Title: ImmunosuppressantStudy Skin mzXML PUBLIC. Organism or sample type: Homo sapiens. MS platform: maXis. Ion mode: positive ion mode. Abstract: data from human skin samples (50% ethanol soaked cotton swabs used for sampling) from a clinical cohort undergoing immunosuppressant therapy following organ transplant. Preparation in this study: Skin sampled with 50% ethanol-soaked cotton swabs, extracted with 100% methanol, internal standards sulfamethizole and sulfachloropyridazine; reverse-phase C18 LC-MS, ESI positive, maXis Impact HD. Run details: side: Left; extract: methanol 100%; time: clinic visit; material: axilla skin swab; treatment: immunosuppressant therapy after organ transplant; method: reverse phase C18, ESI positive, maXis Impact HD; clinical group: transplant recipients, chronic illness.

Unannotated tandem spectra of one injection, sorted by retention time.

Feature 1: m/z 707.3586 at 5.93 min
mz <- c(107.9656, 121.0618, 160.9789, 191.1401, 209.1552, 215.1272, 437.1903, 443.1974, 495.2292, 587.4022, 592.2206, 606.4202, 607.4380, 608.4347, 707.3593)
y <- c(58, 55, 55, 57, 53, 57, 37, 92, 55, 55, 57, 89, 58, 48, 1000)

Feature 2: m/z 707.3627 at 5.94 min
mz <- c(77.0429, 89.0600, 187.0408, 199.0561, 211.0980, 215.0075, 221.1123, 381.1709, 439.1917, 443.1955, 481.2097, 525.2432, 539.9263, 575.2177, 587.4069, 605.4131, 606.4343, 607.4235, 705.4139, 707.3588)
y <- c(48, 55, 56, 53, 48, 50, 53, 50, 50, 39, 35, 37, 51, 56, 47, 42, 63, 114, 39, 1000)

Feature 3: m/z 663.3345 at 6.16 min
mz <- c(102.0684, 124.9912, 131.0725, 147.0995, 167.0563, 171.1087, 227.0954, 320.9554, 352.0493, 365.1445, 413.8285, 415.2314, 543.3890, 544.3877, 561.3984, 564.4318, 583.3612, 619.3921, 622.0375, 645.2866, 658.9817, 661.4495, 663.3342)
y <- c(40, 39, 36, 37, 34, 44, 37, 43, 39, 27, 37, 45, 37, 37, 24, 35, 44, 22, 38, 46, 44, 738, 1000)

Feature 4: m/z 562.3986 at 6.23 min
mz <- c(111.0455, 133.0906, 171.0536, 207.1412, 217.0740, 307.8801, 315.1805, 377.0453, 413.8648, 419.3107, 424.0345, 494.2458, 502.2470, 512.8257, 559.3035, 562.3983)
y <- c(61, 53, 67, 69, 61, 75, 75, 63, 61, 67, 61, 63, 75, 41, 47, 1000)

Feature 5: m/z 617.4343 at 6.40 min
mz <- c(89.0639, 115.0729, 123.0419, 133.0890, 175.0991, 177.1213, 210.9535, 261.1775, 267.9406, 283.1218, 290.9205, 309.1941, 316.8906, 332.9434, 333.1922, 333.9423, 393.9697, 413.2617, 413.9836, 415.9745, 431.2457, 455.9411, 476.0008, 477.9819, 539.9313, 540.0029, 558.0248, 605.8192)
y <- c(636, 673, 618, 945, 636, 418, 582, 691, 673, 545, 418, 364, 545, 673, 400, 582, 854, 655, 727, 891, 618, 455, 382, 727, 673, 854, 1000, 582)

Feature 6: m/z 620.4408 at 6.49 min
mz <- c(125.9903, 204.9748, 250.9164, 254.9272, 274.9371, 289.9444, 290.9232, 292.9181, 311.9401, 331.9525, 351.9554, 353.9565, 371.9673, 391.9782, 393.9742, 413.9742, 415.9751, 416.9562, 433.9834, 455.9884, 457.9924, 475.9910, 477.9897, 494.0068, 540.0051, 541.0065, 558.0148, 620.4410)
y <- c(42, 55, 42, 49, 68, 60, 38, 61, 38, 79, 69, 60, 39, 38, 152, 138, 107, 45, 57, 95, 64, 133, 258, 41, 564, 77, 241, 1000)

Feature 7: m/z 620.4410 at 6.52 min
mz <- c(204.9772, 269.9382, 271.9368, 287.9454, 289.9435, 290.9258, 291.9394, 292.9253, 308.9221, 329.9607, 331.9550, 333.9480, 351.9612, 352.9388, 353.9545, 391.9794, 393.9721, 413.9814, 415.9706, 455.9872, 457.9880, 475.9944, 477.9864, 540.0062, 541.0059, 558.0152, 559.0301, 620.4417)
y <- c(78, 65, 72, 93, 93, 125, 93, 69, 60, 72, 144, 69, 115, 109, 74, 60, 267, 207, 172, 237, 67, 192, 281, 1000, 62, 343, 64, 457)

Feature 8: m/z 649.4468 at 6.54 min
mz <- c(89.0628, 104.0130, 118.0959, 161.1329, 169.1036, 265.0833, 307.1886, 342.1103, 371.2289, 397.2108, 593.3793, 646.4910, 647.3373, 649.4483)
y <- c(64, 70, 73, 55, 84, 70, 75, 86, 82, 84, 73, 73, 366, 1000)

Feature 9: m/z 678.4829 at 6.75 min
mz <- c(124.0513, 133.1003, 678.4841)
y <- c(12, 12, 1000)

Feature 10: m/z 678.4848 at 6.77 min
mz <- c(185.0770, 226.9549, 227.1293, 233.0763, 283.2591, 299.1240, 309.1395, 319.0211, 559.2888, 675.1086, 675.4346, 675.5716, 676.9676, 678.4839)
y <- c(21, 19, 22, 20, 19, 20, 24, 19, 17, 17, 13, 19, 17, 1000)

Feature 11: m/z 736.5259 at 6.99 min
mz <- c(735.5223, 736.5258, 736.6800)
y <- c(1000, 417, 5)

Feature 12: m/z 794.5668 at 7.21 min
mz <- c(790.6131, 794.5671)
y <- c(11, 1000)

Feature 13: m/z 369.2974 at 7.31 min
mz <- c(98.9183, 105.0678, 279.1549, 283.2603, 309.1605, 324.3319, 369.2971)
y <- c(69, 53, 57, 42, 56, 159, 1000)

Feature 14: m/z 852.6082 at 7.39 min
mz <- c(168.0616, 173.1523, 174.1570, 176.1389, 194.1419, 222.0847, 231.1921, 245.1434, 278.2312, 302.0067, 515.0155, 591.4892, 760.9982, 808.1731, 849.6526, 850.3417, 852.6093)
y <- c(8, 19, 11, 10, 8, 8, 12, 10, 8, 9, 10, 10, 10, 9, 8, 9, 1000)

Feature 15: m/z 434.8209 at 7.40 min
mz <- c(105.0372, 117.0939, 189.0973, 196.0361, 306.1321, 371.2460, 387.2752, 397.3770, 405.2687, 429.2805, 433.3031)
y <- c(610, 1000, 508, 525, 508, 831, 407, 458, 525, 424, 424)

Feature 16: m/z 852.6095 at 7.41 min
mz <- c(851.6062, 852.6091, 852.8951)
y <- c(1000, 568, 5)

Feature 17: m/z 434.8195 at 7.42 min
mz <- c(115.0763, 115.1120, 117.0909, 141.0901, 173.1562, 193.1442, 194.1501, 196.8678, 215.1262, 233.1304, 261.1461, 313.2042, 369.2538, 371.2442, 372.2344, 387.2732, 389.2481, 427.3020, 429.2746)
y <- c(507, 493, 420, 522, 493, 464, 739, 449, 464, 464, 362, 507, 420, 681, 406, 565, 652, 1000, 667)

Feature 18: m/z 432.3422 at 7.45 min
mz <- c(97.0672, 115.1140, 117.0929, 119.0921, 140.0677, 151.1112, 163.1057, 173.1534, 174.1543, 175.1344, 193.1494, 203.1111, 215.1272, 233.1749, 311.2166, 311.2900, 312.3192, 313.1905, 332.2158, 369.2541, 371.2460, 377.1884, 387.2448, 389.2525, 427.2988, 429.2845, 429.3203)
y <- c(642, 604, 1000, 812, 679, 490, 623, 623, 755, 528, 566, 528, 585, 472, 773, 547, 566, 490, 396, 566, 642, 642, 528, 906, 415, 755, 830)

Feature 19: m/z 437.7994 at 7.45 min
mz <- c(157.0290, 213.1078, 256.1560, 263.1216, 288.1565, 313.2072, 371.2422, 387.2701, 388.2805, 389.2561, 429.2791, 437.7989)
y <- c(149, 261, 88, 115, 153, 126, 169, 119, 123, 192, 84, 1000)

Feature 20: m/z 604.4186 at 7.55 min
mz <- c(89.0607, 111.0770, 133.0873, 134.0873, 177.1126, 188.1046, 193.9531, 239.1499, 283.1732, 289.1613, 333.1880, 375.1980, 377.2145, 399.2704, 419.2375, 421.2396, 427.2961, 428.3058, 428.3800, 435.2150, 437.2225, 515.3423, 569.3275)
y <- c(690, 218, 1000, 176, 514, 190, 181, 218, 296, 204, 481, 218, 528, 231, 199, 208, 315, 176, 185, 199, 185, 208, 181)

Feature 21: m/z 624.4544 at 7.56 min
mz <- c(89.0582, 125.9919, 133.0877, 177.1139, 245.9311, 266.9275, 267.9456, 287.9515, 289.9453, 290.9232, 329.9579, 331.9512, 332.9589, 333.9538, 351.9571, 393.9695, 395.9784, 396.9457, 413.9763, 415.9746, 455.9887, 475.9940, 477.9395, 477.9905, 540.0051, 541.0097, 558.0109, 622.0289)
y <- c(17, 24, 29, 21, 21, 19, 21, 28, 24, 23, 18, 47, 18, 20, 21, 43, 25, 18, 50, 29, 43, 59, 19, 91, 177, 24, 45, 1000)

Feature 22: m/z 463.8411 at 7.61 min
mz <- c(115.1110, 117.0907, 118.1024, 173.1558, 210.2048, 221.1181, 273.1729, 274.1763, 311.2172, 329.2206, 367.2683, 369.2647, 371.2396, 372.2443, 389.2507, 427.3017, 428.3100, 429.2782, 445.3115, 447.2945)
y <- c(418, 1000, 500, 467, 336, 320, 353, 320, 951, 312, 312, 615, 598, 312, 565, 475, 361, 697, 590, 533)

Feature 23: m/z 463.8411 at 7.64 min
mz <- c(115.0776, 115.1103, 117.0921, 135.1019, 173.1534, 311.2183, 313.1997, 331.2099, 369.2584, 371.2361, 387.2352, 387.2738, 389.2509, 390.2522, 429.2787, 445.3128, 447.2915, 448.2940)
y <- c(461, 412, 371, 348, 819, 502, 285, 249, 697, 1000, 244, 244, 398, 271, 461, 443, 299, 262)

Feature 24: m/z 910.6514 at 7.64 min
mz <- c(173.1538, 910.6511)
y <- c(11, 1000)

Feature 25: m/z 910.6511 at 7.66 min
mz <- c(173.1540, 910.6515)
y <- c(13, 1000)

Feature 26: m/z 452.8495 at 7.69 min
mz <- c(101.0969, 112.0909, 115.0749, 117.0917, 133.0826, 134.0923, 135.1134, 140.0724, 173.0770, 173.1535, 175.1361, 177.0862, 233.1770, 295.0495, 305.1363, 309.1812, 313.1896, 333.2101, 369.1254, 371.2341, 372.1657, 377.2140, 393.2083, 427.3219, 437.2306)
y <- c(567, 500, 550, 666, 1000, 550, 500, 583, 483, 583, 567, 500, 450, 483, 483, 517, 567, 500, 733, 533, 550, 750, 666, 567, 600)

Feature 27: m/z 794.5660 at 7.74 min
mz <- c(89.0613, 133.0931, 134.0923, 195.0976, 222.1500, 237.0914, 239.2520, 269.1578, 295.1024, 332.9131, 365.0127, 696.7752, 790.2791, 794.5662)
y <- c(45, 26, 45, 24, 25, 23, 27, 24, 17, 24, 25, 20, 15, 1000)

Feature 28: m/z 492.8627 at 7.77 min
mz <- c(79.0574, 99.0531, 107.0901, 115.0772, 115.1131, 117.0905, 157.1200, 164.9269, 173.1529, 195.1004, 199.1287, 221.2309, 231.1965, 273.1707, 311.2170, 331.2046, 369.2633, 371.2451, 427.3043, 429.2757, 447.3066, 455.3746)
y <- c(337, 337, 337, 388, 908, 531, 357, 377, 1000, 337, 357, 388, 469, 786, 571, 367, 551, 388, 490, 367, 357, 439)

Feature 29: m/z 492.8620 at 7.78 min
mz <- c(115.1135, 117.0911, 173.1539, 175.1351, 193.1443, 231.1992, 233.1748, 311.2223, 313.1963, 369.2612, 371.2355, 387.2697, 427.2999, 429.2835, 432.1932, 445.3135, 447.2932, 485.3452, 487.3185)
y <- c(861, 522, 1000, 592, 249, 363, 507, 458, 393, 438, 498, 512, 328, 483, 259, 313, 363, 413, 244)

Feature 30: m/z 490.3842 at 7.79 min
mz <- c(101.0990, 115.1114, 117.0914, 118.0947, 173.1550, 174.1582, 175.1365, 231.1926, 233.1745, 273.1651, 311.2206, 313.2024, 313.2726, 327.2150, 369.2646, 370.2681, 371.2396, 372.2573, 387.2686, 389.2504, 429.2834, 430.2898, 445.3143, 485.3449)
y <- c(98, 316, 582, 105, 1000, 143, 190, 193, 228, 120, 426, 283, 155, 103, 273, 128, 331, 118, 185, 145, 411, 120, 163, 180)

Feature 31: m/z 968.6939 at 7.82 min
mz <- c(173.1532, 174.1581, 964.7379, 968.6943)
y <- c(15, 10, 12, 1000)

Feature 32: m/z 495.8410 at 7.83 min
mz <- c(115.1132, 117.0921, 173.1539, 273.1693, 311.2173, 313.1971, 369.2607, 371.2390, 387.2720, 389.2546, 427.2977, 429.2780, 430.2838, 445.3128, 447.2918, 485.3446, 486.3454, 487.3280, 488.3252, 495.8405)
y <- c(20, 28, 41, 25, 47, 20, 28, 22, 32, 18, 17, 39, 17, 21, 30, 16, 26, 18, 21, 1000)

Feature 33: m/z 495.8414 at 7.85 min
mz <- c(115.1126, 117.0907, 173.1534, 311.2203, 331.2082, 369.2588, 371.2401, 387.2747, 389.2505, 427.3002, 429.2796, 445.3150, 447.2910, 486.3463, 495.8411)
y <- c(44, 29, 83, 33, 28, 71, 43, 31, 40, 33, 43, 40, 46, 25, 1000)

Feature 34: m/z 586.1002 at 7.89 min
mz <- c(139.0739, 148.0211, 151.0798, 155.0935, 177.1127, 197.1165, 200.0237, 218.1638, 235.0596, 242.8538, 255.2251, 283.1282, 283.2620, 284.2653, 307.1473, 311.2923, 383.2031, 403.1745, 503.5420, 583.5148, 583.6063)
y <- c(905, 786, 762, 905, 857, 857, 905, 762, 762, 738, 929, 786, 619, 1000, 762, 595, 786, 857, 762, 500, 786)

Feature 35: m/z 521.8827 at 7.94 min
mz <- c(115.0757, 115.1128, 117.0913, 173.1559, 175.1315, 233.1745, 234.1832, 239.1441, 251.1835, 271.1564, 311.2211, 369.2627, 371.2361, 387.2656, 389.2522, 429.2804, 430.2839, 445.2854, 445.3133, 447.2823, 485.3445, 487.3232, 505.3333)
y <- c(324, 957, 1000, 1000, 482, 374, 460, 288, 266, 331, 619, 309, 849, 345, 633, 388, 604, 266, 540, 396, 295, 288, 331)

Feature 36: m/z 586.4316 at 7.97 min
mz <- c(81.0313, 95.0899, 115.1112, 123.0418, 129.0892, 170.0318, 178.8981, 228.1859, 252.0159, 255.1204, 255.2410, 267.1194, 273.1088, 282.2851, 283.2674, 284.2726, 308.8697, 357.8720, 371.8468, 444.2670, 560.3698, 562.4838, 574.5585)
y <- c(750, 975, 800, 825, 850, 800, 1000, 775, 825, 800, 575, 800, 800, 650, 650, 875, 800, 800, 825, 550, 800, 800, 800)

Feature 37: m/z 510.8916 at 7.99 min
mz <- c(115.0744, 115.1129, 117.0909, 118.0947, 173.1541, 174.1571, 175.1328, 193.1446, 231.1919, 233.1738, 234.1848, 255.1557, 291.2025, 311.2193, 313.1997, 314.2018, 369.2627, 371.2404, 387.2666, 427.3069, 429.2799, 430.2833, 445.3127, 446.3181, 485.3389, 501.3365, 503.3526, 505.3395)
y <- c(88, 317, 1000, 136, 806, 269, 274, 148, 148, 470, 89, 120, 95, 239, 215, 100, 222, 189, 95, 196, 368, 102, 243, 176, 96, 107, 88, 102)

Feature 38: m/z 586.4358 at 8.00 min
mz <- c(97.1025, 110.8861, 133.1025, 205.0741, 227.0773, 233.0427, 245.0819, 251.1234, 255.2277, 257.1149, 271.0526, 283.2727, 487.3148, 524.8824, 563.3826, 569.5146, 583.2798, 583.3678)
y <- c(726, 824, 726, 667, 627, 608, 686, 392, 1000, 529, 588, 412, 647, 804, 490, 686, 490, 569)

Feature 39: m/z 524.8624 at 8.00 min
mz <- c(115.1131, 117.0937, 173.1533, 174.1577, 231.1967, 311.2177, 313.1968, 331.2097, 369.2623, 371.2397, 372.2451, 387.2704, 427.3022, 429.2820, 445.3153, 447.2932, 485.3453, 503.3521, 505.3329, 522.5979, 524.8619)
y <- c(21, 11, 30, 10, 14, 28, 12, 9, 25, 26, 10, 19, 15, 22, 14, 17, 9, 9, 18, 14, 1000)

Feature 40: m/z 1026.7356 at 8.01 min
mz <- c(115.1129, 173.1538, 174.1581, 1022.7802, 1023.7820, 1026.7350)
y <- c(11, 32, 14, 17, 14, 1000)

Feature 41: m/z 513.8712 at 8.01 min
mz <- c(97.0647, 115.0773, 115.1118, 117.0915, 173.1551, 174.1550, 175.1340, 233.1761, 273.1675, 311.2196, 312.2225, 313.1960, 329.2285, 331.2090, 369.2626, 371.2407, 387.2708, 389.2558, 427.3033, 428.2989, 429.2793, 430.2868, 445.3102, 485.3441, 486.3436, 487.3239, 488.3264, 503.3565)
y <- c(110, 140, 353, 1000, 801, 169, 143, 267, 157, 150, 122, 158, 93, 99, 425, 412, 297, 99, 324, 137, 354, 154, 234, 238, 113, 235, 125, 154)

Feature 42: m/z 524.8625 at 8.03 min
mz <- c(115.1118, 117.0920, 173.1547, 311.2192, 331.2104, 369.2612, 370.2643, 371.2400, 387.2719, 427.3025, 429.2834, 445.3125, 447.2915, 448.3002, 485.3451, 487.3260, 505.3341, 522.5957, 524.8622)
y <- c(23, 14, 33, 20, 10, 16, 17, 24, 13, 15, 23, 15, 22, 10, 12, 15, 25, 14, 1000)

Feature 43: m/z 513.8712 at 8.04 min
mz <- c(97.0673, 115.0749, 115.1129, 116.1176, 117.0921, 173.1550, 174.1560, 231.1971, 233.1776, 255.1585, 311.2206, 312.2260, 313.1990, 329.2252, 331.2072, 369.2603, 370.2617, 371.2415, 387.2708, 388.2773, 427.3041, 428.3050, 429.2814, 445.3120, 485.3454, 486.3491, 487.3239, 504.3545)
y <- c(120, 188, 312, 138, 477, 1000, 202, 246, 139, 136, 378, 125, 118, 113, 150, 387, 131, 178, 357, 115, 237, 129, 300, 291, 233, 131, 164, 113)

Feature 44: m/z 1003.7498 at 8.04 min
mz <- c(115.1133, 117.0913, 157.1197, 159.1359, 161.1053, 173.1540, 173.1885, 174.1564, 175.1069, 175.1333, 199.9336, 216.0981, 231.1956, 233.1731, 261.1516, 266.2513, 289.2301, 291.2088, 353.2085, 363.0937, 367.2607, 379.2527, 384.9399, 543.2910, 544.8517, 879.3120, 918.8452, 999.8138)
y <- c(432, 188, 45, 85, 38, 1000, 42, 129, 38, 115, 54, 38, 215, 162, 42, 37, 37, 65, 38, 39, 75, 38, 37, 38, 37, 44, 39, 37)

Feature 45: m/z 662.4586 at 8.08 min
mz <- c(86.1044, 89.0613, 102.0657, 117.0967, 131.0725, 133.0878, 134.0891, 177.1147, 239.1477, 263.1443, 267.1816, 287.1487, 309.2779, 333.1844, 343.3566, 375.1975, 377.2127, 379.2103, 419.2192, 469.3500, 485.3402, 513.3713, 527.3112, 551.3221, 569.3254, 613.3342, 657.3620, 659.3773)
y <- c(181, 588, 176, 227, 250, 1000, 176, 431, 250, 208, 213, 167, 282, 222, 162, 315, 569, 204, 269, 208, 162, 190, 185, 190, 185, 208, 269, 167)

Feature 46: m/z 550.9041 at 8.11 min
mz <- c(117.0911, 173.1542, 175.1338, 231.1964, 233.1756, 255.1577, 311.2201, 369.2631, 371.2394, 387.2802, 427.2994, 429.2810, 437.2172, 445.3131, 447.2861, 485.3410, 487.3258, 503.3575)
y <- c(618, 1000, 561, 203, 372, 179, 416, 232, 353, 222, 372, 686, 193, 261, 237, 246, 266, 275)

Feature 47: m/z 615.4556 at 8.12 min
mz <- c(89.0618, 97.1026, 117.0860, 133.0867, 177.1125, 221.1376, 245.1341, 253.2952, 279.0851, 283.1736, 287.1483, 331.3019, 333.1909, 341.3450, 353.2173, 359.2564, 375.1979, 377.2120, 385.2641, 419.2202, 421.2471, 427.3054, 441.3162, 463.2474, 485.3512, 486.3531, 569.3189, 601.4438)
y <- c(524, 106, 122, 1000, 712, 217, 114, 117, 139, 160, 109, 122, 139, 152, 125, 111, 125, 117, 120, 106, 109, 149, 130, 122, 149, 152, 109, 120)

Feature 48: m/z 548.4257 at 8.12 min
mz <- c(115.0754, 115.1124, 117.0923, 159.1461, 173.1551, 174.1609, 175.1347, 231.1910, 233.1749, 251.1823, 311.2160, 321.1376, 369.2652, 371.2400, 387.2715, 389.2423, 427.3065, 429.2803, 447.2921, 487.3272, 504.3293, 505.3428, 543.3857)
y <- c(111, 261, 509, 95, 1000, 134, 340, 116, 201, 134, 125, 83, 266, 206, 97, 93, 206, 100, 104, 134, 100, 111, 162)

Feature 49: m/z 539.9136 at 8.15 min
mz <- c(115.0769, 115.1130, 116.1221, 117.0923, 173.1545, 174.1580, 175.1346, 231.1962, 233.1745, 255.1594, 282.2810, 289.2351, 309.2343, 311.2204, 312.2190, 313.2066, 347.2778, 369.2637, 371.2384, 372.2428, 387.2706, 427.3035, 429.2791, 445.3156, 446.3156, 485.3495, 487.3193, 503.3595)
y <- c(123, 660, 99, 1000, 933, 260, 346, 172, 202, 105, 133, 127, 129, 305, 131, 112, 99, 258, 215, 108, 269, 172, 331, 151, 116, 295, 185, 144)

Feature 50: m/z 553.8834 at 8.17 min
mz <- c(115.1130, 117.0917, 173.1538, 231.1960, 311.2189, 369.2616, 371.2398, 387.2710, 427.3020, 429.2814, 553.8836)
y <- c(15, 14, 34, 10, 11, 14, 17, 12, 12, 14, 1000)

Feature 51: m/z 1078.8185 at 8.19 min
mz <- c(99.0803, 101.0980, 115.0765, 115.1131, 116.1157, 117.0921, 157.1229, 159.1385, 173.1545, 174.1575, 175.1337, 191.1657, 231.1959, 232.1994, 233.1755, 234.1787, 249.2051, 289.2369, 291.2167, 307.2462, 347.2787, 349.2605, 367.2678, 405.3217, 463.3625, 1061.7944, 1062.7845, 1078.8169)
y <- c(14, 15, 14, 348, 26, 201, 22, 39, 1000, 99, 107, 10, 289, 34, 86, 13, 15, 88, 45, 13, 45, 25, 14, 14, 12, 20, 11, 622)
